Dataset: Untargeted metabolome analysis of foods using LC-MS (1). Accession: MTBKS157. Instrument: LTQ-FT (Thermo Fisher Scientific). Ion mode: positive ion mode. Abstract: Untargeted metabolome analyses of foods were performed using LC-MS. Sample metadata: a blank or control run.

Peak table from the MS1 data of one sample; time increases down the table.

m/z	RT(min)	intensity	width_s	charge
920.785	86.54	3.2e3	7	-
690.583	86.63	6.6e3	11	-
343.266	86.63	6.0e3	53	-
789.234	86.63	4.5e3	13	-
552.469	86.63	3.8e3	31	-
313.237	86.63	3.0e3	15	-
281.247	86.66	3.9e3	13	-
253.086	86.66	3.0e3	26	-
345.281	86.69	3.5e3	7	-
460.402	86.76	2.9e3	27	-
422.293	86.79	5.4e3	76	-
345.282	86.82	4.0e3	38	-
311.221	86.84	5.0e3	26	-
394.609	86.84	3.6e3	14	-
424.964	86.84	3.4e3	14	-
198.185	86.84	3.1e3	49	-
413.233	86.88	5.6e3	64	-
283.263	86.88	4.3e3	11	-
360.274	86.88	3.3e3	29	-
314.269	86.88	3.1e3	7	-
298.246	86.88	2.9e3	14	-
373.240	86.91	6.8e3	60	-
253.086	86.91	3.2e3	13	-
342.254	86.91	3.1e3	11	-
337.235	86.91	3.0e3	26	-
381.243	86.94	4.6e3	44	-
281.247	86.94	4.3e3	29	-
613.840	87.00	6.7e3	20	-
552.458	87.00	4.3e3	24	-
394.617	87.00	3.7e3	18	-
314.269	87.00	3.6e3	15	-
424.972	87.00	3.5e3	16	-
253.086	87.00	3.2e3	22	-
311.221	87.03	4.9e3	22	1
313.237	87.03	3.6e3	24	-
328.274	87.06	3.6e3	69	-
690.538	87.12	6.5e3	11	-
789.182	87.12	5.3e3	8	-
552.437	87.12	4.1e3	11	-
460.364	87.12	3.2e3	15	-
613.829	87.16	6.0e3	26	-
364.269	87.16	5.5e3	56	-
690.555	87.19	6.7e3	26	-
424.958	87.19	3.4e3	22	-
399.253	87.21	5.6e3	65	-
343.266	87.21	5.6e3	26	-
394.612	87.21	3.6e3	67	-
424.965	87.21	3.3e3	38	-
342.254	87.21	3.1e3	17	-
314.269	87.24	4.2e3	7	-
381.243	87.24	4.2e3	16	-
249.206	87.24	3.4e3	14	-
337.235	87.30	3.0e3	16	-
311.221	87.33	4.8e3	11	-
283.263	87.33	4.2e3	14	-
342.254	87.33	3.3e3	9	-
552.449	87.36	4.8e3	45	-
413.233	87.36	4.4e3	42	1
422.257	87.36	2.9e3	36	-
613.840	87.39	6.2e3	16	-
789.218	87.39	4.8e3	14	-
424.969	87.39	3.4e3	14	-
394.614	87.39	3.4e3	14	-
298.246	87.39	3.2e3	14	-
381.243	87.42	4.9e3	87	-
314.269	87.42	4.4e3	13	1
392.287	87.42	3.5e3	29	-
422.295	87.42	3.5e3	20	-
281.247	87.51	4.6e3	31	-
283.263	87.51	4.1e3	15	-
690.514	87.51	3.9e3	11	-
613.795	87.51	3.7e3	9	-
378.248	87.51	3.4e3	47	-
613.806	87.54	5.7e3	9	-
552.429	87.54	4.3e3	9	-
690.529	87.57	6.5e3	9	-
613.782	87.57	2.9e3	9	-
394.597	87.60	3.7e3	18	-
424.950	87.60	3.5e3	9	-
298.245	87.60	3.2e3	7	-
390.303	87.60	3.1e3	55	-
460.358	87.60	3.1e3	13	-
789.194	87.64	5.3e3	14	-
345.282	87.64	4.0e3	36	1
249.206	87.64	3.4e3	23	-
613.826	87.66	6.7e3	9	-
424.959	87.66	3.5e3	11	-
360.274	87.69	3.0e3	29	-
424.963	87.72	3.1e3	13	-
422.256	87.72	2.9e3	20	-
690.568	87.75	6.8e3	9	-
613.840	87.75	5.7e3	11	-
789.216	87.75	4.4e3	9	-
394.616	87.75	3.5e3	7	-
313.237	87.75	2.9e3	51	-
364.269	87.79	5.3e3	48	-
373.240	87.79	5.1e3	57	-
342.254	87.79	3.8e3	55	-
690.526	87.85	5.9e3	7	-
613.805	87.85	5.8e3	7	-
552.426	87.85	4.0e3	11	-
424.949	87.85	3.4e3	11	-
249.206	87.85	3.3e3	16	-
454.283	87.85	3.0e3	47	-
281.247	87.88	4.1e3	18	-
552.439	87.91	4.7e3	39	-
424.956	87.91	3.7e3	43	-
394.605	87.91	3.3e3	13	-
512.272	87.94	3.4e3	22	-
392.287	87.94	3.2e3	18	-
298.246	87.94	3.1e3	11	-
613.849	87.97	5.3e3	18	-
552.452	88.00	4.4e3	20	-
394.609	88.00	3.5e3	22	-
454.246	88.00	2.9e3	16	-
460.377	88.00	2.9e3	15	-
314.269	88.03	5.1e3	55	1
789.176	88.05	5.3e3	11	-
552.432	88.05	4.9e3	11	-
424.950	88.05	4.0e3	30	-
311.221	88.08	4.9e3	70	-
283.263	88.08	4.7e3	34	-
392.287	88.08	3.5e3	11	-
253.086	88.08	2.9e3	56	-
690.534	88.15	6.6e3	11	-
399.254	88.18	4.5e3	26	-
613.795	88.18	3.0e3	19	-
283.263	88.21	4.3e3	13	1
249.206	88.21	3.6e3	30	-
552.422	88.21	3.5e3	21	-
337.235	88.21	3.4e3	38	-
346.295	88.21	3.3e3	115	-
472.257	88.21	3.3e3	38	-
690.545	88.27	6.8e3	41	-
345.282	88.27	4.4e3	49	-
298.246	88.27	3.7e3	21	-
279.232	88.27	2.9e3	31	-
1381.002	88.30	3.1e3	13	-
613.804	88.33	6.1e3	12	-
690.527	88.33	5.8e3	16	-
281.247	88.33	4.7e3	34	-
789.168	88.33	4.5e3	13	-
424.944	88.33	3.0e3	23	-
394.595	88.37	3.2e3	14	-
613.814	88.40	5.6e3	10	-
267.172	88.40	5.2e3	14	-
249.206	88.43	3.3e3	31	-
298.246	88.43	3.3e3	8	-
394.605	88.46	3.1e3	10	-
690.568	88.49	6.8e3	8	-
394.614	88.49	3.1e3	8	-
283.263	88.63	4.8e3	8	-
298.246	88.63	3.1e3	19	-
360.274	88.66	3.3e3	49	-
613.822	88.69	6.1e3	31	-
394.605	88.69	3.8e3	65	-
198.185	88.69	3.1e3	53	-
328.274	88.72	4.0e3	73	-
342.254	88.72	3.7e3	19	-
422.293	88.72	3.2e3	35	-
378.248	88.79	3.6e3	73	-
279.232	88.79	3.1e3	39	-
690.536	88.82	6.1e3	39	-
552.442	88.82	3.9e3	33	-
394.602	88.82	3.3e3	11	-
313.237	88.85	3.2e3	28	-
373.240	88.91	5.7e3	125	-
281.247	88.91	4.3e3	15	-
381.243	88.91	3.8e3	28	-
392.287	88.91	3.4e3	39	-
342.254	88.91	3.4e3	19	-
454.283	88.91	2.9e3	62	-
690.528	88.94	4.9e3	13	-
613.805	88.94	4.4e3	15	-
299.240	88.94	3.7e3	50	-
552.428	88.94	3.2e3	23	-
613.793	88.94	2.9e3	24	-
613.812	88.97	5.8e3	39	-
552.432	88.97	3.7e3	42	-
311.221	89.00	4.5e3	45	-
283.263	89.00	3.9e3	8	1
378.248	89.00	3.3e3	47	-
345.282	89.03	4.8e3	20	1
364.269	89.03	4.5e3	24	-
552.441	89.03	4.0e3	70	-
314.269	89.03	3.9e3	26	1
424.960	89.03	3.6e3	15	-
460.372	89.03	2.9e3	45	-
1381.044	89.07	3.6e3	57	-
875.516	89.07	3.6e3	24	1
690.564	89.10	6.0e3	11	-
789.212	89.10	4.4e3	15	-
552.455	89.10	3.9e3	13	-
281.247	89.13	5.4e3	25	-
424.954	89.13	3.3e3	15	-
249.206	89.19	3.5e3	32	-
422.257	89.19	3.1e3	72	-
298.245	89.25	3.8e3	9	-
346.295	89.25	3.4e3	41	-
831.489	89.31	6.1e3	19	1
357.245	89.31	3.0e3	76	-
364.269	89.35	4.4e3	19	-
345.282	89.35	4.1e3	17	-
424.955	89.35	3.3e3	15	-
283.263	89.38	5.0e3	15	-
690.518	89.38	4.1e3	12	-
613.800	89.38	3.9e3	25	-
1381.014	89.38	3.0e3	15	-
328.275	89.41	3.9e3	53	-
279.232	89.41	2.9e3	13	-
399.254	89.48	5.1e3	333	-
333.263	89.48	3.7e3	34	-
394.596	89.48	3.0e3	28	-
460.361	89.48	2.9e3	19	-
283.263	89.51	5.0e3	15	-
337.235	89.51	4.0e3	101	1
313.237	89.51	3.4e3	36	-
346.259	89.54	5.6e3	19	-
346.295	89.54	3.2e3	11	-
552.447	89.57	4.7e3	13	-
394.607	89.57	3.5e3	19	-
198.185	89.57	3.0e3	38	-
690.556	89.60	6.8e3	32	-
787.463	89.60	4.7e3	40	-
314.269	89.60	3.9e3	17	-
424.959	89.60	3.4e3	38	-
613.829	89.63	6.0e3	32	-
279.232	89.63	3.0e3	19	-
789.202	89.67	4.7e3	32	-
378.248	89.70	3.1e3	9	-
690.568	89.73	6.4e3	9	-
613.841	89.73	6.2e3	15	-
789.217	89.73	5.0e3	6	-
392.287	89.73	3.4e3	219	-
394.615	89.73	3.3e3	9	-
311.221	89.76	3.5e3	23	-
314.269	89.76	3.1e3	15	-
413.233	89.79	4.9e3	129	1
298.246	89.82	4.6e3	34	-
552.454	89.88	3.9e3	26	-
1381.031	89.92	3.7e3	15	-
279.232	89.92	3.3e3	12	-
472.257	89.95	3.8e3	135	-
314.269	89.95	3.7e3	25	-
690.545	89.98	6.7e3	83	-
613.816	89.98	6.7e3	17	-
789.185	89.98	5.3e3	21	-
333.263	89.98	4.9e3	32	-
743.436	89.98	4.9e3	23	-
337.234	89.98	3.4e3	21	-
463.233	89.98	3.1e3	63	-
346.295	90.01	4.0e3	55	1
394.599	90.01	3.4e3	15	-
299.258	90.01	3.0e3	40	-
552.430	90.04	4.9e3	15	-
394.593	90.04	3.7e3	25	-
460.362	90.04	3.0e3	10	-
424.951	90.08	3.1e3	13	-
313.237	90.08	3.0e3	74	-
298.246	90.11	4.3e3	38	-
522.249	90.11	3.4e3	19	1
198.185	90.11	3.1e3	30	-
311.222	90.17	3.8e3	23	-
337.235	90.17	3.5e3	44	1
283.263	90.20	5.3e3	13	-
789.170	90.20	5.0e3	17	-
346.259	90.27	5.4e3	50	-
690.500	90.33	5.1e3	15	-
789.138	90.33	4.1e3	15	-
552.406	90.33	3.4e3	25	-
699.410	90.33	3.3e3	48	1
454.247	90.36	3.4e3	95	-
360.274	90.36	2.9e3	46	1
277.180	90.39	3.8e3	11	-
613.793	90.42	6.1e3	29	-
789.156	90.42	5.6e3	27	-
281.247	90.42	4.3e3	15	-
552.415	90.42	4.1e3	27	-
424.938	90.42	4.1e3	19	-
394.586	90.42	3.8e3	30	-
413.233	90.45	4.2e3	51	-
314.269	90.45	3.2e3	17	-
424.935	90.45	3.0e3	32	-
690.531	90.52	5.7e3	13	-
589.464	90.52	4.2e3	23	1
552.432	90.52	3.9e3	10	-
789.175	90.52	3.5e3	17	-
520.713	90.52	3.2e3	427	-
454.283	90.55	3.4e3	76	-
283.263	90.58	5.8e3	8	-
629.387	90.61	3.6e3	13	-
655.384	90.61	3.0e3	47	-
424.942	90.65	4.1e3	32	-
394.591	90.65	4.0e3	15	-
328.275	90.65	3.8e3	38	-
454.247	90.65	3.6e3	46	-
346.295	90.65	3.3e3	10	-
311.221	90.65	3.1e3	36	-
424.954	90.68	3.8e3	19	-
376.287	90.68	3.2e3	32	1
666.603	90.68	3.0e3	104	-
445.223	90.71	5.3e3	190	-
249.206	90.71	3.8e3	28	-
373.240	90.74	4.9e3	63	-
346.295	90.74	3.0e3	95	-
613.808	90.77	5.8e3	15	-
345.282	90.77	4.8e3	87	-
328.274	90.77	4.5e3	11	-
552.429	90.77	4.0e3	11	-
424.948	90.77	3.0e3	11	-
761.466	90.77	2.9e3	48	-
613.818	90.80	6.7e3	34	-
394.600	90.80	2.9e3	7	-
298.246	90.84	3.5e3	11	-
629.388	90.87	5.4e3	26	1
789.191	90.87	4.8e3	34	-
313.237	90.87	3.3e3	11	-
394.608	90.87	3.2e3	9	-
463.233	90.87	3.1e3	40	-
613.835	90.93	5.8e3	8	-
422.293	90.93	4.0e3	238	-
1381.053	90.93	3.1e3	13	-
283.263	90.96	5.4e3	19	-
445.223	90.99	5.4e3	70	-
314.269	90.99	4.1e3	32	-
298.246	90.99	3.2e3	10	-
342.254	90.99	3.1e3	59	-
281.247	91.03	4.8e3	32	-
376.287	91.06	3.9e3	78	-
328.274	91.06	3.9e3	29	-
342.254	91.09	3.6e3	12	-
424.958	91.09	3.5e3	15	-
394.605	91.09	3.2e3	17	-
198.185	91.09	3.0e3	69	-
345.282	91.12	4.3e3	31	-
472.257	91.12	3.7e3	54	-
381.243	91.12	3.7e3	110	-
314.269	91.12	3.3e3	25	-
298.246	91.12	3.2e3	10	-
613.807	91.18	6.5e3	21	-
283.263	91.18	5.1e3	10	-
281.247	91.18	4.6e3	14	1
552.427	91.18	4.3e3	21	-
584.358	91.22	6.7e3	37	1
690.518	91.22	5.1e3	6	-
413.233	91.22	4.0e3	22	-
279.232	91.22	3.4e3	35	-
406.138	91.25	5.4e3	21	1
454.283	91.25	3.2e3	59	-
298.246	91.28	4.0e3	14	-
690.567	91.31	4.9e3	21	-
394.298	91.31	4.5e3	29	-
311.221	91.31	3.4e3	8	-
613.826	91.35	6.3e3	49	-
552.446	91.35	3.8e3	38	-
1381.062	91.35	3.4e3	25	-
805.494	91.35	3.0e3	50	-
424.963	91.35	3.0e3	14	-
281.247	91.38	5.3e3	10	-
337.235	91.38	3.4e3	62	-
690.543	91.44	5.9e3	15	-
283.263	91.44	5.1e3	21	-
552.438	91.44	4.0e3	12	-
424.957	91.44	3.4e3	15	-
789.178	91.48	4.6e3	11	-
552.430	91.48	4.1e3	10	-
281.247	91.51	5.8e3	7	1
540.332	91.51	3.1e3	40	1
463.233	91.51	3.0e3	9	-
394.611	91.60	3.0e3	39	-
422.257	91.63	3.3e3	95	-
424.966	91.63	2.9e3	22	-
345.282	91.69	4.8e3	26	-
311.221	91.69	3.0e3	49	-
505.222	91.72	3.9e3	15	1
472.257	91.72	3.8e3	56	-
690.521	91.75	3.9e3	7	-
613.799	91.75	3.8e3	15	-
463.233	91.75	3.2e3	13	-
249.206	91.81	4.0e3	60	-
460.370	91.81	2.9e3	33	-
690.554	91.84	6.7e3	13	-
313.237	91.84	2.9e3	42	-
613.832	91.87	6.3e3	33	-
454.282	91.87	2.9e3	9	-
789.205	91.91	4.8e3	46	-
552.450	91.91	3.9e3	15	-
1381.067	91.91	3.6e3	26	-
424.963	91.91	3.4e3	9	-
283.263	91.94	5.3e3	11	-
298.246	91.94	4.3e3	18	-
463.233	91.94	3.5e3	33	-
690.562	91.96	5.6e3	9	-
249.206	91.99	3.3e3	16	-
690.532	92.03	6.0e3	5	-
613.808	92.03	5.2e3	16	-
646.169	92.03	4.2e3	18	1
789.177	92.03	4.1e3	13	-
597.116	92.03	3.7e3	18	1
454.283	92.03	3.2e3	38	-
